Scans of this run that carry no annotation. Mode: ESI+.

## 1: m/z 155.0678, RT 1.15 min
97.9617 | 22
116.9313 | 39
124.9740 | 50
137.9315 | 54
138.9550 | 100
142.0619 | 41

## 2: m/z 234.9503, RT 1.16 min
118.9435 | 52
136.9236 | 55
139.0769 | 55
146.9207 | 48
150.9695 | 54
155.0688 | 68
165.9963 | 100
186.9183 | 73
198.9278 | 48
218.9368 | 70

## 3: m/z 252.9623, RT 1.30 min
134.9418 | 37
165.9015 | 40
167.0390 | 45
168.9299 | 38
193.9785 | 41
198.9262 | 100
218.9221 | 39
234.9529 | 65
236.9489 | 57
252.9629 | 39

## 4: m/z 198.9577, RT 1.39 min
67.8892 | 43
106.9917 | 43
138.9527 | 62
140.9586 | 66
156.9644 | 100
169.0774 | 47
174.9713 | 37
174.9876 | 38
176.9754 | 68
192.9913 | 39

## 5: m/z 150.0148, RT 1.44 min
88.9803 | 46
92.9050 | 51
110.0079 | 49
111.0122 | 44
111.0688 | 44
116.9334 | 100
126.9667 | 39
130.9626 | 60
132.9425 | 54
136.0794 | 40

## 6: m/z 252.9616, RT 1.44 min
106.0324 | 38
107.0472 | 41
147.0437 | 48
196.9234 | 48
197.9218 | 47
198.9301 | 54
216.9397 | 37
218.9368 | 76
234.9547 | 100
235.0396 | 52

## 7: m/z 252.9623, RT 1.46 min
176.9753 | 38
183.9155 | 29
196.9160 | 48
198.9268 | 100
200.9461 | 38
216.9394 | 48
217.9337 | 35
234.9516 | 95
235.9593 | 29
236.9465 | 31

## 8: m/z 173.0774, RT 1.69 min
116.9313 | 40
116.9809 | 41
120.9271 | 38
126.0424 | 39
134.9374 | 36
138.9511 | 100
139.9468 | 35
151.9079 | 35
152.9572 | 37
156.9634 | 63

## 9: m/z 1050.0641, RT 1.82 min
129.0531 | 100
130.0532 | 37
135.0737 | 33
738.6040 | 29
847.6603 | 50
943.9818 | 38
1005.9673 | 34
1011.5997 | 26

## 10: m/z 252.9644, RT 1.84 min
113.9652 | 47
140.9136 | 52
163.9129 | 48
182.9423 | 53
184.9235 | 51
194.9009 | 47
197.9077 | 47
198.9268 | 46
216.9409 | 100
234.9474 | 76

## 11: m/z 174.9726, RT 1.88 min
106.9937 | 25
116.9762 | 47
132.0080 | 21
133.9325 | 23
138.0438 | 21
138.1280 | 22
156.9611 | 100
157.9672 | 27
158.9769 | 21
162.0076 | 22

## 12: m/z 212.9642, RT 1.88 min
122.9689 | 92
125.9843 | 92
136.9144 | 94
140.9847 | 92
142.9577 | 100
152.9470 | 82
155.0541 | 86
166.9594 | 90
170.9537 | 84
182.9803 | 84

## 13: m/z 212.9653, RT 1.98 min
118.9414 | 100
120.9533 | 40
122.9909 | 40
138.9619 | 66
141.9741 | 49
156.0966 | 36
156.9781 | 34
168.9750 | 36
187.0054 | 34
194.9011 | 37

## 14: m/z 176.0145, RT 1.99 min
106.9958 | 51
113.9823 | 36
116.9309 | 42
133.9830 | 50
138.9527 | 100
139.9515 | 62
140.9601 | 70
156.9633 | 83
158.9646 | 50
159.9672 | 38

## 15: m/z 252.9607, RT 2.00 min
120.9533 | 36
134.9420 | 48
155.9177 | 47
181.9210 | 37
198.9288 | 39
216.9379 | 71
217.9398 | 47
234.9512 | 91
235.9439 | 36
236.9477 | 100

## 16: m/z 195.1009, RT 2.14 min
117.9321 | 33
136.9749 | 30
138.9509 | 100
138.9690 | 25
152.9472 | 36
156.9595 | 27
168.9222 | 49
174.9711 | 53
186.9293 | 30

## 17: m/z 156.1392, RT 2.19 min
92.0668 | 56
115.9681 | 36
116.9293 | 27
124.9734 | 100
127.0499 | 50
133.8875 | 28
134.9435 | 29
138.9527 | 40
142.9815 | 39

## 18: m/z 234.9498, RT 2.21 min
92.0572 | 77
107.0555 | 89
117.9601 | 74
120.9511 | 73
138.9622 | 74
139.9632 | 100
154.9375 | 74
168.9738 | 71
184.9697 | 82
216.9506 | 76

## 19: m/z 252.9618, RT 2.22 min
136.0748 | 30
148.9055 | 27
193.9075 | 32
198.9300 | 100
199.9261 | 25
207.9838 | 25
216.9408 | 43
218.9515 | 26
234.7774 | 27
234.9470 | 62

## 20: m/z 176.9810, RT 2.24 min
90.0045 | 48
116.9757 | 100
129.0656 | 48
133.9863 | 45
136.9758 | 36
138.9556 | 41
156.8584 | 46
156.9638 | 38
158.9693 | 57
174.9747 | 92

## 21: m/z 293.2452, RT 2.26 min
134.9402 | 47
142.0786 | 46
154.9844 | 49
158.1223 | 41
211.9059 | 54
216.9390 | 100
218.9046 | 41
230.9265 | 43
234.9589 | 40
269.9300 | 39

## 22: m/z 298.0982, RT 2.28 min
136.0595 | 100
140.9185 | 36
158.9242 | 42
167.0134 | 47
170.9277 | 53
180.9291 | 36
182.9345 | 58
192.9776 | 38
194.9067 | 36
285.1007 | 42

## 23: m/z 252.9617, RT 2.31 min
154.0594 | 25
198.9267 | 65
199.9347 | 29
200.9223 | 31
216.9426 | 50
217.9406 | 30
218.9349 | 24
222.0075 | 23
234.9509 | 100
235.9348 | 22

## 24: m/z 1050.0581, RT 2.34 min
129.0526 | 100
355.0577 | 25
679.8887 | 5
727.1182 | 37
842.3043 | 21
944.0294 | 22
1005.9564 | 28

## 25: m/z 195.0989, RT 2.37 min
92.9070 | 37
119.0847 | 40
120.9511 | 37
134.9480 | 98
138.9502 | 100
148.1125 | 28
154.9871 | 28
156.9644 | 38
166.9568 | 41
176.9935 | 29

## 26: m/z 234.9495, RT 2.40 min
100.9548 | 41
125.9395 | 54
134.9419 | 36
152.9521 | 39
164.9645 | 43
182.9128 | 43
199.9261 | 47
200.9518 | 43
208.9235 | 43
216.9403 | 100

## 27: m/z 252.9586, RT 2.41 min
140.9184 | 41
146.8218 | 38
156.9781 | 56
158.8388 | 38
179.0253 | 40
198.9284 | 100
200.9309 | 45
216.9301 | 50
230.9325 | 37
234.9456 | 88

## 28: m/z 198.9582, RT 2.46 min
87.9338 | 33
96.9362 | 56
116.9781 | 40
120.9533 | 53
138.9536 | 92
143.0862 | 38
146.9609 | 33
156.9692 | 100
174.9704 | 53
176.9834 | 30

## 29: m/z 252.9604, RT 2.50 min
138.9619 | 28
171.0161 | 26
198.9352 | 68
202.9600 | 28
210.9074 | 28
216.9380 | 30
217.9360 | 30
234.9523 | 100
235.9463 | 31
236.9783 | 35

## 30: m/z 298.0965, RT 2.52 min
81.0746 | 52
109.0291 | 52
109.0541 | 41
118.1224 | 48
131.0038 | 44
136.0621 | 100
137.0611 | 61
207.9783 | 39
223.8932 | 40
242.9379 | 53

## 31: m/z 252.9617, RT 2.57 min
141.9528 | 47
165.9015 | 50
183.9102 | 42
195.1346 | 46
198.9351 | 100
198.9603 | 60
201.1352 | 43
216.9356 | 52
234.9507 | 63
235.9403 | 45

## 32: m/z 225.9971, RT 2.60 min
96.0038 | 39
136.0865 | 42
138.9622 | 94
141.9078 | 38
148.9493 | 37
154.9351 | 38
156.9723 | 100
184.9630 | 41
188.9566 | 39
192.9361 | 46

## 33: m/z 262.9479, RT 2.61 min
116.0614 | 44
134.9444 | 38
164.9672 | 36
182.9803 | 49
198.9294 | 100
216.8658 | 31
218.9371 | 47
221.9037 | 45
226.9306 | 34
250.9191 | 51

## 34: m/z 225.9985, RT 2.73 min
93.0722 | 45
120.9535 | 97
122.9668 | 54
125.0568 | 41
126.9706 | 48
138.9633 | 100
148.9495 | 56
174.9842 | 77
184.9704 | 41
214.9359 | 53

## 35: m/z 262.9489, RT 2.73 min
119.9639 | 37
128.0750 | 55
189.0882 | 36
196.8233 | 38
199.9236 | 49
232.0957 | 46
234.9499 | 100
234.9822 | 45
235.9442 | 44
257.9863 | 39

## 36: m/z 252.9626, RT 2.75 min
117.0713 | 45
140.0481 | 53
175.1191 | 41
181.9640 | 45
198.9260 | 100
216.9397 | 71
234.1163 | 50
234.8905 | 41
234.9496 | 65
236.9464 | 47

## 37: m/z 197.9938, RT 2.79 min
102.9524 | 21
116.9809 | 28
134.9418 | 19
137.9713 | 20
138.9496 | 82
139.9546 | 29
140.9539 | 26
144.0329 | 23
156.9639 | 100
174.9743 | 60

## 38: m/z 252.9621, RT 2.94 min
114.9512 | 44
119.0891 | 46
178.9751 | 40
198.9313 | 60
199.9117 | 39
200.9319 | 34
206.9776 | 37
216.9383 | 82
236.9507 | 36
252.9588 | 100

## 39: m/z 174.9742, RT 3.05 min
64.0616 | 22
119.9157 | 31
120.9379 | 23
122.9554 | 24
133.9818 | 35
138.9550 | 62
154.9869 | 29
156.9593 | 42
158.9667 | 44
174.9745 | 100

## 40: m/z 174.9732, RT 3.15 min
97.9087 | 47
116.9398 | 45
116.9937 | 43
125.0053 | 47
133.9795 | 47
138.9487 | 40
138.9677 | 43
156.9662 | 56
158.9692 | 54
174.9702 | 100

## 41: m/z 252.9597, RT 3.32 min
116.9313 | 63
121.9512 | 34
165.8937 | 31
176.0181 | 33
198.9274 | 100
199.9162 | 41
215.9286 | 42
227.9358 | 30
234.9493 | 72
235.9498 | 45

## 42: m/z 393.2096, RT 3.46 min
128.8575 | 31
149.0251 | 47
166.8949 | 31
238.9245 | 28
250.0744 | 25
260.9125 | 27
290.1804 | 25
320.3408 | 30
324.2282 | 27
393.2092 | 100

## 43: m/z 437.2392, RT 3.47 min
163.1138 | 53
164.9210 | 53
183.1497 | 52
311.1285 | 52
327.1521 | 63
327.9915 | 51
352.4031 | 54
396.8739 | 49
399.8612 | 53
437.2379 | 100

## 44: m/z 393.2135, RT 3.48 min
149.0219 | 100
225.1021 | 41
228.9224 | 36
236.1363 | 41
245.1046 | 36
286.1196 | 36
301.9433 | 41
304.8763 | 42
306.0241 | 42
393.2079 | 81

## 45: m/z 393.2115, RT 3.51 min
91.0537 | 22
107.0020 | 23
185.9727 | 30
239.1188 | 22
308.8652 | 22
354.9001 | 23
377.8965 | 23
384.1747 | 21
388.1758 | 24
393.2076 | 100

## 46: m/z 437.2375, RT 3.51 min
134.9998 | 46
223.0883 | 42
255.1297 | 40
300.8864 | 50
315.1969 | 50
325.2538 | 44
325.9836 | 41
337.9243 | 54
339.1621 | 52
437.2398 | 100

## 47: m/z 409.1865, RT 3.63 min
218.9987 | 32
236.8434 | 27
267.2324 | 29
303.1343 | 40
324.2249 | 30
329.0558 | 29
349.2049 | 30
407.1814 | 100
407.2161 | 60
407.2276 | 44

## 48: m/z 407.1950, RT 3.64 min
191.0672 | 36
204.9240 | 34
233.9030 | 45
259.1117 | 33
279.9188 | 36
288.9141 | 33
321.8605 | 41
334.8869 | 37
363.1663 | 30
407.1889 | 100

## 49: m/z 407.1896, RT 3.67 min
109.1101 | 39
117.1014 | 33
215.0916 | 42
216.8304 | 43
221.1807 | 35
224.1714 | 38
270.9052 | 34
288.0858 | 35
317.8417 | 41
407.1884 | 100

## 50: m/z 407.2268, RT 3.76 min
181.0818 | 13
185.1025 | 13
206.1368 | 14
301.9023 | 14
355.8494 | 16
369.8879 | 12
377.1656 | 14
405.1755 | 24
405.2326 | 13
407.2257 | 100

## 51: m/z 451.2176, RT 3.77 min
117.0519 | 90
141.0982 | 100
209.1165 | 78
214.1253 | 94
215.0933 | 80
317.1576 | 78
336.9043 | 98
361.7607 | 78
393.2035 | 86
449.2234 | 84

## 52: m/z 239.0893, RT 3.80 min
115.0428 | 32
141.9242 | 29
142.0516 | 54
149.1118 | 27
156.8832 | 29
174.0405 | 27
200.9318 | 34
220.9708 | 100
221.9685 | 27
222.9674 | 60

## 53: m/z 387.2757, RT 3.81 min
98.9728 | 32
179.1289 | 48
196.1448 | 34
205.1302 | 100
253.8655 | 37
305.8572 | 31
306.8950 | 30
343.2274 | 28
346.8875 | 28
352.8776 | 39

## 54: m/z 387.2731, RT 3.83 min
163.0883 | 22
178.1196 | 61
203.1186 | 25
205.1285 | 100
216.1012 | 23
278.8906 | 29
300.9066 | 23
321.9023 | 23
330.8777 | 22
345.2660 | 23

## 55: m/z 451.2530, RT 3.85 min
227.9389 | 17
267.1186 | 18
304.8938 | 16
323.2295 | 16
338.9016 | 17
376.8562 | 20
404.8157 | 22
427.0226 | 21
449.1988 | 18
451.2518 | 100

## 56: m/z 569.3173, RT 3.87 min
183.0260 | 18
266.1665 | 15
301.1833 | 16
302.9371 | 19
376.8680 | 22
461.8908 | 15
486.8004 | 19
544.1158 | 15
567.2656 | 16
569.3138 | 100

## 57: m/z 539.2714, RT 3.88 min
247.8765 | 45
324.8706 | 45
386.8829 | 46
395.9749 | 56
403.8675 | 51
405.4890 | 51
418.1752 | 50
441.8507 | 50
442.4408 | 52
539.2720 | 100

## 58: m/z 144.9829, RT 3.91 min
88.9822 | 57
97.9617 | 66
104.0071 | 46
112.0274 | 50
115.9712 | 54
121.9643 | 77
124.9777 | 52
133.0252 | 39
133.9795 | 100
134.9789 | 48

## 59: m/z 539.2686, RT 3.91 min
260.1898 | 33
333.1263 | 35
357.1379 | 27
360.9544 | 27
392.1657 | 35
444.4269 | 29
451.4932 | 58
456.8823 | 29
537.2821 | 100
539.2694 | 90

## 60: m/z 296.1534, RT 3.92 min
118.9589 | 60
130.8920 | 64
161.1599 | 69
162.1290 | 61
170.9353 | 61
183.1335 | 53
185.1217 | 52
189.0412 | 100
201.0560 | 53
283.9321 | 52

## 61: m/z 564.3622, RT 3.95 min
133.0914 | 100
135.0947 | 61
177.1052 | 56
249.1347 | 58
258.0819 | 61
383.8588 | 61
443.7982 | 68
447.9336 | 56
451.3267 | 68
498.3424 | 62

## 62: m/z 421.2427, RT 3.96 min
234.9484 | 73
265.1058 | 100
317.9662 | 71
322.1464 | 81
331.3599 | 73
331.8636 | 81
333.9117 | 75
336.4003 | 73
338.9092 | 78
362.8896 | 80

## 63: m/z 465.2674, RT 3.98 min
178.9961 | 16
186.1248 | 14
253.9040 | 13
317.9626 | 12
328.9044 | 13
335.2114 | 12
337.2467 | 13
428.8447 | 12
439.2774 | 17
465.2690 | 100

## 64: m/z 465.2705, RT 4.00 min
150.1614 | 13
156.0792 | 14
157.0854 | 13
158.0597 | 13
207.0573 | 12
301.0968 | 15
303.1448 | 12
441.5159 | 13
463.2646 | 15
465.2681 | 100

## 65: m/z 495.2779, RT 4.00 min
215.1460 | 49
218.9310 | 52
246.0779 | 49
361.8400 | 57
362.8705 | 55
363.2307 | 56
365.0386 | 52
440.8052 | 66
487.1515 | 58
495.2759 | 100

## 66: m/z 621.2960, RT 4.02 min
282.1475 | 28
300.8930 | 29
301.1520 | 28
303.1551 | 30
329.1244 | 32
343.2167 | 30
446.8639 | 30
477.0740 | 32
603.3031 | 30
621.2921 | 100

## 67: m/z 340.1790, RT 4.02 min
146.0919 | 90
157.0853 | 72
161.8580 | 80
167.1431 | 87
170.0181 | 100
195.1234 | 77
221.9391 | 88
317.9162 | 73
331.2147 | 85
340.1761 | 78

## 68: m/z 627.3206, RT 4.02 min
148.0760 | 60
213.1127 | 64
347.6816 | 77
439.3854 | 60
476.9393 | 71
480.7894 | 56
493.7806 | 56
556.4032 | 56
625.3290 | 100
627.3171 | 68

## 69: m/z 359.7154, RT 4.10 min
112.1201 | 87
133.0876 | 63
144.0759 | 64
177.1113 | 100
203.1160 | 62
221.0683 | 65
245.1266 | 57
285.1174 | 58
316.3710 | 64
337.1756 | 64

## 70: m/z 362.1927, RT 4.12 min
100.0750 | 12
102.0678 | 13
133.0839 | 12
137.0635 | 13
156.1383 | 100
157.1404 | 11
182.2327 | 14
183.1485 | 85
338.3820 | 15
362.1938 | 33

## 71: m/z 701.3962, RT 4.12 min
205.1237 | 19
206.1283 | 21
245.1330 | 18
324.2003 | 16
470.8223 | 16
486.8182 | 20
517.7305 | 22
532.2087 | 19
593.7612 | 16
701.3976 | 100

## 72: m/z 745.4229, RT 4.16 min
186.8126 | 48
470.2348 | 56
483.1929 | 39
558.2407 | 40
580.7001 | 51
588.8097 | 46
597.8414 | 41
644.2131 | 46
699.8992 | 44
745.4177 | 100

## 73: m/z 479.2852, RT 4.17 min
210.0096 | 14
215.0786 | 15
244.8867 | 18
290.9102 | 17
291.9294 | 15
340.9787 | 16
372.1727 | 14
419.2257 | 16
477.3265 | 15
479.2832 | 100

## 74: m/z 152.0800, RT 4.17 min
98.9868 | 36
107.0699 | 31
110.9305 | 35
110.9682 | 45
116.9378 | 100
124.9877 | 39
132.0080 | 31
134.9350 | 29
144.8462 | 27
146.9668 | 46

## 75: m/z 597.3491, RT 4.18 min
194.9067 | 15
205.1321 | 15
229.1154 | 16
231.1020 | 12
321.8356 | 13
388.8112 | 13
489.8658 | 13
565.3404 | 14
595.2863 | 15
597.3466 | 100

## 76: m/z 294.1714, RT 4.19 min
101.9592 | 60
136.0758 | 70
181.0675 | 55
232.1686 | 100
243.9004 | 62
247.1492 | 90
260.9106 | 56
264.1580 | 94
268.8846 | 60
277.1851 | 78

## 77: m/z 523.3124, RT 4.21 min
150.9641 | 11
160.0956 | 11
178.0813 | 10
280.0722 | 11
337.8768 | 12
354.9039 | 10
370.8264 | 10
407.7928 | 10
521.2978 | 16
523.3083 | 100

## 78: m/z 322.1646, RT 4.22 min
155.9451 | 48
177.0973 | 61
195.1569 | 43
206.1572 | 94
208.0989 | 53
214.9824 | 46
224.8844 | 41
250.1190 | 58
299.8929 | 49
322.1623 | 100

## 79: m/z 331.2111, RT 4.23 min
136.9261 | 16
154.9997 | 14
169.0621 | 13
194.9115 | 15
260.9196 | 16
263.8469 | 18
267.1515 | 13
274.1551 | 14
298.9048 | 19
331.2072 | 100

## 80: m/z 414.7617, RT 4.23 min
133.0863 | 100
144.0761 | 49
177.1186 | 98
188.0987 | 51
205.1380 | 51
212.0307 | 52
292.9100 | 46
370.8381 | 46
395.3576 | 51
413.2044 | 91

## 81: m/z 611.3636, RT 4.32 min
140.1421 | 20
232.9238 | 19
302.1578 | 19
351.3951 | 20
446.8680 | 20
473.8235 | 19
532.7911 | 20
537.0998 | 18
575.8657 | 24
611.3625 | 100

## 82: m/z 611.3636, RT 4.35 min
287.1474 | 17
324.1389 | 15
337.0977 | 15
403.4353 | 18
454.8087 | 21
484.8917 | 22
548.8145 | 20
556.7789 | 15
609.3546 | 34
611.3651 | 100

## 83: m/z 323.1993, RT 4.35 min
181.0683 | 46
207.1666 | 48
208.1693 | 100
234.1832 | 50
249.9268 | 49
277.1896 | 44
278.1765 | 47
278.2107 | 44
294.9124 | 49
306.1724 | 51

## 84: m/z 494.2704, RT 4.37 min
124.0809 | 73
133.0877 | 61
210.1105 | 52
211.0983 | 35
221.1364 | 39
262.1165 | 38
319.7821 | 39
381.2348 | 44
421.2248 | 39
494.2731 | 100

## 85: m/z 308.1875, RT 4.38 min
109.0540 | 22
163.0631 | 24
165.0719 | 25
202.9345 | 30
208.1719 | 29
214.8976 | 31
246.1481 | 56
261.0832 | 25
263.0325 | 23
264.1609 | 100

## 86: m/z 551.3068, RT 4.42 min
115.9595 | 20
150.1345 | 23
156.0792 | 24
255.0469 | 26
386.8357 | 29
412.4438 | 27
454.8979 | 27
463.8088 | 21
531.1342 | 21
551.3033 | 100

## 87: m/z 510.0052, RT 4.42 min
130.1032 | 43
165.0540 | 48
224.1208 | 48
279.1235 | 52
295.1210 | 52
300.7792 | 60
447.1039 | 46
463.2089 | 44
507.2762 | 100
508.2876 | 54

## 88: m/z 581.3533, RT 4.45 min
109.1018 | 57
133.0826 | 58
166.0886 | 55
384.2446 | 67
412.9208 | 50
449.8477 | 48
449.9279 | 52
485.0714 | 51
579.3167 | 59
581.3529 | 100

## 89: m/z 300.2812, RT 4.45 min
139.0722 | 35
140.1428 | 100
226.8914 | 38
234.1069 | 37
235.1160 | 47
235.1661 | 42
243.9065 | 34
263.7317 | 47
264.7298 | 35
284.9627 | 57

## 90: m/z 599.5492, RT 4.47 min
140.1486 | 30
206.1453 | 22
347.0735 | 20
420.8411 | 22
423.8311 | 24
443.2575 | 22
460.4195 | 61
487.3626 | 24
487.4297 | 26
599.5506 | 100

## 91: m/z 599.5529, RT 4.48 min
101.0669 | 16
140.1400 | 31
368.9011 | 17
388.8350 | 16
420.8658 | 22
435.1284 | 16
486.4341 | 17
517.2730 | 20
597.3332 | 28
599.5468 | 100

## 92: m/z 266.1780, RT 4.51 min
136.0722 | 11
137.0825 | 41
164.0693 | 15
174.1326 | 9
180.0733 | 11
181.0728 | 13
194.0852 | 15
208.0183 | 10
248.1588 | 10
266.1761 | 100

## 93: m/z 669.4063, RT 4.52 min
127.1059 | 84
148.0010 | 94
169.1058 | 88
333.2607 | 76
390.1071 | 74
468.2126 | 74
481.1342 | 76
492.7992 | 90
526.4703 | 82
583.7349 | 100

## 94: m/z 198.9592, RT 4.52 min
110.0789 | 50
114.9597 | 50
120.9349 | 63
120.9496 | 42
120.9585 | 50
138.9603 | 75
140.9657 | 70
152.0672 | 50
158.9705 | 54
174.9731 | 100

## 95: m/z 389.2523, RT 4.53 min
123.0703 | 15
127.0363 | 16
127.1193 | 15
149.0213 | 48
188.0411 | 15
205.1291 | 26
260.0358 | 20
306.9302 | 15
387.2193 | 19
389.2521 | 100

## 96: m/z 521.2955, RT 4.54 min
125.0188 | 40
177.2005 | 38
205.0921 | 37
225.1260 | 36
269.7076 | 42
344.3534 | 43
386.4755 | 47
433.0007 | 49
449.2484 | 36
521.2922 | 100

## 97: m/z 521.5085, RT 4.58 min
219.1314 | 96
221.1306 | 81
223.1150 | 96
306.1499 | 91
354.9376 | 89
389.2157 | 83
395.4800 | 100
455.2591 | 91
461.2580 | 87
485.3524 | 85

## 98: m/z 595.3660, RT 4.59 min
127.0813 | 37
138.8987 | 30
281.1057 | 28
288.9853 | 34
438.0143 | 32
449.7721 | 30
502.8489 | 28
514.2987 | 36
569.3084 | 34
595.3626 | 100

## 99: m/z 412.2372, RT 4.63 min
107.0741 | 91
189.0168 | 84
236.8926 | 79
264.8562 | 100
286.1535 | 89
298.8287 | 88
341.2544 | 100
347.1736 | 80
348.1793 | 82
370.8760 | 91

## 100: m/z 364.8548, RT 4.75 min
192.0472 | 71
192.1024 | 76
192.1300 | 71
224.8996 | 83
230.9237 | 72
234.1820 | 81
236.2046 | 87
268.9829 | 78
316.9842 | 75
363.2190 | 100

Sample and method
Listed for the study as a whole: Acropora, Porites
Instrument: maXis
Extract: 70% methanol
Material: coral or algae tissue disc
Setting: Malden island
Method: maXis qTOF positive mode
Transect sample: C
Title: Southern Line Islands Coral Interactions metabolome
